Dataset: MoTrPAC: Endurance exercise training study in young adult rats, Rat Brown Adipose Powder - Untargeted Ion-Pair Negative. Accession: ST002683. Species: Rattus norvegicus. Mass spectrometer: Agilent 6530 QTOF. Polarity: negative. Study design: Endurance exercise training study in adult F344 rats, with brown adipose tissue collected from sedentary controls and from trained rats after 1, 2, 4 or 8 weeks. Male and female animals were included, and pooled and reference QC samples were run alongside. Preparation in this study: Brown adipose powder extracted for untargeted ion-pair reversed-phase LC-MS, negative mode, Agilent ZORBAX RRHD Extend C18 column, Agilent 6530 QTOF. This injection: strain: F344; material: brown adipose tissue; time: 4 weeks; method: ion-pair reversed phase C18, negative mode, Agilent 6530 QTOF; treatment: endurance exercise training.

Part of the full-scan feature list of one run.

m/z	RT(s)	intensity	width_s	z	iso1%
734.066	549	2.4e3	5	-	-
598.086	549	2.3e3	4	-	-
1051.201	549	2.3e3	5	-	-
146.966	550	9.7e3	4	-	-
485.101	550	8.9e3	6	1	23
279.010	550	4.5e3	4	-	-
625.160	550	4.2e3	6	1	33
342.006	550	2.8e3	4	-	-
609.128	550	2.8e3	7	-	-
201.997	550	2.3e3	4	-	-
338.066	551	7.3e3	5	1	19
765.159	551	7.1e3	4	-	-
214.988	551	2.6e3	6	-	-
290.966	551	2.4e3	5	-	-
218.968	552	2.6e3	5	-	-
304.061	553	7.7e3	7	-	-
350.038	553	7.5e3	4	-	-
1149.214	553	4.1e3	6	-	-
250.021	553	3.4e3	4	-	-
938.177	553	2.9e3	7	2	74
341.085	554	5.5e3	5	-	-
1150.694	554	4.0e3	6	2	79
271.983	554	3.2e3	6	-	-
483.020	554	3.0e3	6	-	-
1178.666	554	3.0e3	6	2	80
967.630	554	2.7e3	6	-	-
387.972	554	2.5e3	6	-	-
883.112	554	2.5e3	7	-	-
1149.718	554	2.4e3	7	-	-
960.147	555	1.0e4	6	1	16
854.127	555	9.2e3	6	1	20
536.069	555	9.0e3	6	1	29
629.135	555	8.9e3	7	1	28
564.064	555	6.6e3	7	-	-
923.102	555	6.3e3	6	1	27
120.981	555	5.9e3	7	-	-
309.954	555	5.1e3	9	-	-
854.628	555	4.3e3	6	-	-
308.004	555	4.2e3	7	-	-
1045.175	555	3.9e3	5	2	82
158.926	555	3.6e3	5	-	-
939.652	555	3.5e3	4	2	57
1185.240	555	3.1e3	6	1	40
950.648	555	2.7e3	7	-	-
1125.183	555	2.5e3	5	-	-
1195.534	555	2.4e3	5	-	-
1073.149	555	2.3e3	5	-	-
999.626	555	2.3e3	5	-	-
988.638	555	2.2e3	4	-	-
1181.672	556	8.6e3	7	1	36
519.041	556	5.5e3	7	-	-
1076.656	556	5.1e3	6	1	27
1182.175	556	4.7e3	6	1	25
1058.146	556	3.5e3	7	1	40
1192.664	556	3.5e3	7	1	36
718.148	556	3.2e3	7	1	45
730.077	556	3.1e3	8	-	-
971.141	556	3.1e3	7	-	-
1134.139	556	2.3e3	6	-	-
1193.165	556	2.2e3	6	-	-
399.046	557	1.2e4	6	-	-
1092.120	557	9.2e3	7	1	36
557.092	557	9.0e3	11	-	-
881.085	557	8.4e3	8	1	24
311.977	557	7.3e3	8	-	-
970.637	557	6.9e3	7	1	25
670.050	557	6.1e3	9	1	22
523.013	557	5.6e3	9	1	20
232.011	557	4.3e3	10	-	-
1114.108	557	3.6e3	9	1	42
506.042	557	2.9e3	10	-	-
1087.145	557	2.5e3	7	2	80
945.087	557	2.4e3	7	-	-
459.014	557	2.2e3	10	-	-
676.064	558	1.0e4	6	1	16
163.937	558	7.4e3	8	-	-
768.128	558	5.7e3	10	1	34
295.006	558	5.6e3	8	-	-
181.947	558	5.5e3	7	-	-
1120.116	558	5.0e3	6	1	33
903.071	558	4.2e3	5	1	32
198.918	558	2.9e3	9	-	-
979.161	558	2.9e3	10	-	-
522.008	558	2.6e3	11	-	-
1150.214	558	2.4e3	8	-	-
404.149	559	4.4e3	5	1	30
909.081	559	4.3e3	5	-	-
761.042	559	2.5e3	5	-	-
1079.173	560	6.2e3	4	-	-
528.024	560	5.0e3	6	-	-
322.044	560	4.4e3	6	-	-
868.139	560	3.2e3	4	-	-
862.127	560	2.4e3	4	-	-
806.164	560	2.2e3	5	-	-
815.105	561	8.6e3	4	-	-
635.122	561	8.6e3	5	-	-
837.088	561	6.1e3	5	-	-
1009.100	561	3.8e3	5	1	35
931.135	561	3.2e3	4	1	25
1048.123	561	3.2e3	4	-	-
1026.142	561	3.0e3	4	-	-
672.007	562	5.4e3	7	-	-
622.069	562	5.4e3	6	1	26
1179.195	562	4.5e3	5	1	50
820.047	562	3.8e3	4	-	-
987.117	562	3.1e3	6	1	37
665.097	562	2.8e3	4	-	-
626.051	562	2.8e3	5	1	30
689.048	562	2.7e3	5	-	-
854.148	562	2.4e3	4	1	57
1131.101	563	8.0e3	5	-	-
1050.126	563	3.7e3	6	-	-
1170.122	563	3.2e3	5	1	54
1153.084	563	3.2e3	5	1	71
133.014	564	9.9e3	6	-	-
861.073	564	6.6e3	9	1	33
289.018	564	5.2e3	5	-	-
817.110	564	3.0e3	8	1	44
217.993	564	2.7e3	7	-	-
706.000	565	5.0e3	5	-	-
953.135	565	4.1e3	7	1	58
1010.076	565	3.4e3	4	1	53
707.016	566	8.5e3	7	1	29
644.029	566	4.8e3	6	1	26
726.031	566	4.3e3	7	-	-
704.042	566	4.2e3	7	1	25
710.059	566	3.9e3	8	-	-
650.033	566	3.0e3	8	-	-
1142.118	567	9.4e3	5	1	38
975.117	567	2.9e3	9	1	47
791.994	567	2.4e3	8	-	-
924.265	567	2.2e3	8	-	-
993.113	568	9.0e3	5	1	28
614.129	568	6.0e3	5	-	-
1015.097	568	5.8e3	4	1	35
798.013	568	5.0e3	8	1	34
1164.099	568	4.2e3	5	1	42
557.019	568	2.8e3	6	-	-
524.113	569	4.7e3	6	1	24
620.016	569	3.5e3	6	1	21
1037.081	569	2.6e3	4	-	-
174.041	570	1.0e4	6	-	-
782.145	570	7.9e3	8	1	38
259.019	570	5.4e3	6	-	-
408.015	570	4.3e3	6	-	-
663.086	571	4.4e3	5	1	33
363.035	571	4.2e3	6	-	-
354.044	572	1.1e4	7	1	18
698.122	572	8.9e3	6	1	34
272.089	572	8.5e3	6	1	10
112.986	572	3.4e3	6	-	-
376.025	572	2.2e3	8	-	-
686.122	573	4.9e3	7	1	26
141.017	573	3.3e3	14	-	-
610.055	573	3.1e3	4	-	-
511.350	573	2.6e3	5	-	-
695.035	573	2.5e3	6	-	-
673.053	574	7.9e3	5	1	19
219.978	574	2.8e3	15	-	-
128.018	574	2.5e3	7	-	-
299.007	574	2.4e3	9	-	-
143.991	574	2.2e3	14	-	-
217.003	575	5.5e3	17	-	-
489.073	575	3.8e3	5	-	-
583.280	575	3.4e3	7	-	-
470.142	575	2.2e3	5	-	-
640.068	576	9.3e3	6	1	21
703.063	576	8.5e3	6	1	26
161.915	576	3.1e3	9	-	-
431.034	576	2.2e3	15	-	-
725.047	577	4.6e3	6	1	30
225.926	577	2.5e3	10	-	-
749.190	578	9.1e3	6	1	37
404.150	578	7.9e3	6	1	20
392.114	578	2.8e3	5	-	-
750.002	579	9.1e3	7	1	22
1177.155	579	4.6e3	4	1	39
834.980	579	3.9e3	7	-	-
927.109	579	2.7e3	8	1	31
743.983	579	2.6e3	7	-	-
1192.196	579	2.2e3	8	1	43
682.128	580	1.2e4	12	1	28
791.082	580	6.0e3	7	1	24
1183.080	580	5.8e3	5	1	39
659.008	580	5.5e3	6	1	32
662.050	580	4.7e3	6	1	24
905.128	580	4.0e3	7	1	39
1155.084	580	3.8e3	5	1	37
656.032	580	3.6e3	5	-	-
1177.067	580	3.1e3	5	1	40
566.123	580	3.1e3	6	-	-
1170.214	580	2.3e3	7	1	50
657.990	580	2.3e3	6	-	-
687.050	581	1.1e4	7	1	27
810.050	581	9.6e3	5	1	23
834.088	581	3.1e3	5	1	23
678.021	581	2.3e3	7	1	29
135.030	582	5.4e3	6	-	-
382.100	582	4.5e3	6	-	-
228.998	582	3.1e3	7	-	-
157.012	582	2.9e3	6	-	-
207.014	583	5.3e3	7	-	-
1001.088	583	3.2e3	5	1	46
442.017	584	8.6e3	8	-	-
115.004	584	8.1e3	4	-	-
160.044	584	7.7e3	4	1	18
678.097	584	6.5e3	5	1	23
245.023	584	4.8e3	5	-	-
242.047	584	2.3e3	5	-	-
306.940	584	2.3e3	7	-	-
402.996	585	5.9e3	7	-	-
119.036	585	2.4e3	9	-	-
130.945	585	2.4e3	8	-	-
369.276	587	5.3e3	6	1	22
849.027	587	4.5e3	4	-	-
137.038	587	3.9e3	5	-	-
184.986	587	3.3e3	6	-	-
363.161	587	2.8e3	6	-	-
357.089	588	1.2e4	5	1	16
195.993	588	1.1e4	4	-	-
59.015	588	7.4e3	9	-	-
928.059	588	5.7e3	4	1	33
939.066	588	5.4e3	3	-	-
381.986	588	5.1e3	4	-	-
124.008	588	5.0e3	5	-	-
152.003	588	3.3e3	5	-	-
953.104	588	2.9e3	5	1	27
1079.934	589	3.5e3	4	-	-
1057.953	590	7.5e3	4	-	-
670.048	590	5.1e3	5	1	33
336.860	590	4.0e3	4	-	-
216.910	590	3.9e3	4	-	-
961.987	590	3.4e3	4	-	-
692.031	590	3.3e3	4	-	-
709.113	590	3.1e3	6	-	-
444.024	590	2.5e3	9	-	-
1001.984	591	5.2e3	5	1	39
904.018	592	7.1e3	4	1	33
760.070	592	4.9e3	5	1	21
800.034	592	3.5e3	5	1	34
806.050	593	8.6e3	4	-	-
1011.181	593	3.5e3	6	1	39
424.125	593	2.5e3	6	-	-
662.102	594	9.5e3	7	1	29
771.077	594	9.5e3	5	1	26
540.054	594	6.2e3	6	1	18
768.100	594	4.2e3	5	1	18
280.159	594	3.6e3	19	-	-
749.095	594	3.2e3	5	1	32
891.023	594	2.5e3	3	-	-
1124.063	594	2.5e3	4	-	-
1004.112	595	1.2e4	5	1	45
1026.095	595	7.6e3	4	1	36
725.098	595	4.5e3	6	1	33
1189.116	595	3.2e3	4	-	-
1169.098	595	2.5e3	7	1	49
1135.110	596	1.1e4	5	1	31
523.990	596	7.4e3	7	-	-
1145.164	596	4.4e3	5	1	38
1089.131	596	3.6e3	8	1	54
1129.096	596	3.2e3	4	1	67
1157.093	596	3.1e3	6	1	40
545.974	596	3.0e3	8	-	-
594.063	597	1.1e4	6	1	28
788.000	597	5.0e3	6	1	35
530.008	597	4.0e3	6	1	23
526.965	597	3.7e3	6	-	-
773.085	597	3.1e3	7	1	39
441.042	597	2.7e3	6	-	-
360.971	597	2.6e3	8	-	-
969.099	597	2.3e3	4	1	48
1167.148	597	2.2e3	5	-	-
532.982	598	1.2e4	6	1	16
897.016	598	8.9e3	6	1	27
1043.072	598	4.5e3	6	1	42
918.997	598	4.0e3	4	1	30
617.960	598	3.9e3	8	-	-
679.039	598	3.9e3	6	-	-
614.926	598	2.5e3	9	-	-
780.034	599	5.2e3	5	1	30
353.004	600	8.5e3	6	1	13
376.119	600	5.4e3	6	-	-
802.016	600	2.9e3	5	-	-
640.030	601	4.5e3	6	1	28
609.129	602	9.1e3	12	1	33
298.069	602	5.1e3	5	-	-
405.073	602	4.7e3	6	-	-
405.028	602	3.5e3	5	-	-
435.959	602	2.6e3	6	-	-
275.997	603	5.5e3	7	-	-
213.001	603	3.5e3	7	-	-
297.979	603	2.9e3	8	-	-
827.128	603	2.4e3	6	1	55
1089.184	604	1.0e4	6	1	41
1111.167	604	6.1e3	6	1	44
790.037	604	4.7e3	5	1	25
876.163	604	3.9e3	4	1	34
788.036	604	3.7e3	5	1	74
706.121	605	1.2e4	7	1	27
389.079	605	5.2e3	6	-	-
604.107	605	4.7e3	5	-	-
246.018	605	4.4e3	6	-	-
787.040	605	4.2e3	4	-	-
763.098	605	3.1e3	7	1	30
769.117	605	3.0e3	6	1	27
1133.149	605	2.6e3	6	-	-
782.109	605	2.6e3	6	1	33
700.106	605	2.5e3	5	1	36
784.045	605	2.4e3	5	-	-
785.075	605	2.2e3	8	-	-
791.098	606	5.1e3	6	1	25
720.143	606	2.8e3	10	-	-
876.077	606	2.4e3	7	1	26
493.107	607	1.2e4	5	1	24
457.604	607	6.8e3	6	2	35
960.176	607	3.9e3	6	1	39
605.135	608	7.5e3	5	1	27
803.838	609	3.9e3	10	1	30
700.174	609	3.7e3	6	1	31
871.228	609	3.2e3	7	1	38
371.105	609	2.2e3	7	-	-
141.017	610	3.5e3	27	-	-
668.148	611	3.4e3	6	-	-
399.100	612	9.0e3	6	1	25
633.127	612	2.4e3	26	1	30
360.972	612	2.3e3	4	-	-
644.147	613	6.3e3	5	1	28
964.229	613	4.9e3	6	1	34
338.989	613	3.2e3	8	-	-
540.075	613	3.1e3	6	1	30
326.193	614	3.7e3	34	-	-
467.181	615	7.9e3	5	1	18
124.984	616	6.1e3	23	-	-
772.160	616	3.3e3	6	1	47
726.172	617	3.9e3	6	1	42
448.004	617	3.9e3	8	-	-
143.991	617	3.1e3	25	-	-
352.246	617	2.2e3	18	-	-
764.556	618	2.2e3	16	-	-
422.088	619	9.9e3	6	1	17
444.070	619	2.5e3	6	-	-
443.251	620	2.4e3	8	-	-
395.882	620	2.2e3	31	-	-
225.927	621	4.0e3	31	-	-
504.942	622	2.3e3	5	-	-
421.122	622	2.3e3	6	-	-
345.135	623	7.9e3	5	-	-
694.129	623	7.8e3	6	1	28
711.110	623	4.5e3	6	-	-
289.068	623	3.9e3	5	-	-
311.050	623	2.7e3	5	-	-
521.984	624	6.0e3	40	1	23
285.073	625	7.1e3	5	-	-
325.065	625	6.9e3	5	-	-
410.044	625	2.6e3	5	-	-
388.062	625	2.4e3	5	1	20
219.978	625	2.2e3	32	-	-
621.897	625	2.2e3	13	-	-
653.155	626	3.5e3	5	1	23
971.199	627	2.4e3	8	1	38
161.914	628	2.4e3	17	-	-
493.106	630	3.0e3	7	1	28
462.067	631	4.2e3	5	1	27
172.991	631	4.2e3	5	-	-
316.921	631	3.7e3	9	-	-
571.854	631	2.9e3	31	-	-
484.049	631	2.3e3	5	-	-
401.899	632	3.5e3	9	-	-
212.002	632	2.9e3	5	-	-
231.944	632	2.7e3	31	-	-
687.107	632	2.5e3	6	-	-
600.066	633	7.9e3	7	-	-
874.109	633	4.9e3	5	-	-
798.235	633	4.9e3	5	-	-
896.091	633	4.2e3	6	-	-
685.045	633	4.1e3	7	-	-
509.140	633	3.9e3	6	-	-
486.876	633	3.7e3	29	-	-
795.260	633	3.6e3	5	-	-
883.211	633	3.4e3	5	-	-
594.049	633	3.2e3	6	-	-
130.944	633	3.2e3	10	-	-
509.072	633	2.5e3	6	-	-
656.831	633	2.5e3	26	-	-
1003.052	633	2.4e3	6	-	-
918.073	633	2.2e3	5	-	-
634.930	634	7.6e3	9	1	17
804.885	634	4.0e3	9	-	-
512.115	634	3.7e3	7	-	-
504.942	634	3.3e3	13	-	-
697.925	634	2.8e3	10	-	-
443.065	634	2.7e3	5	-	-
889.861	634	2.6e3	12	-	-
589.921	634	2.2e3	9	-	-
719.907	636	6.1e3	9	1	17
549.952	636	2.7e3	12	-	-
610.114	636	2.6e3	6	-	-
1056.947	636	2.5e3	10	-	-
1034.965	636	2.5e3	18	1	45
1078.930	636	2.3e3	8	-	-
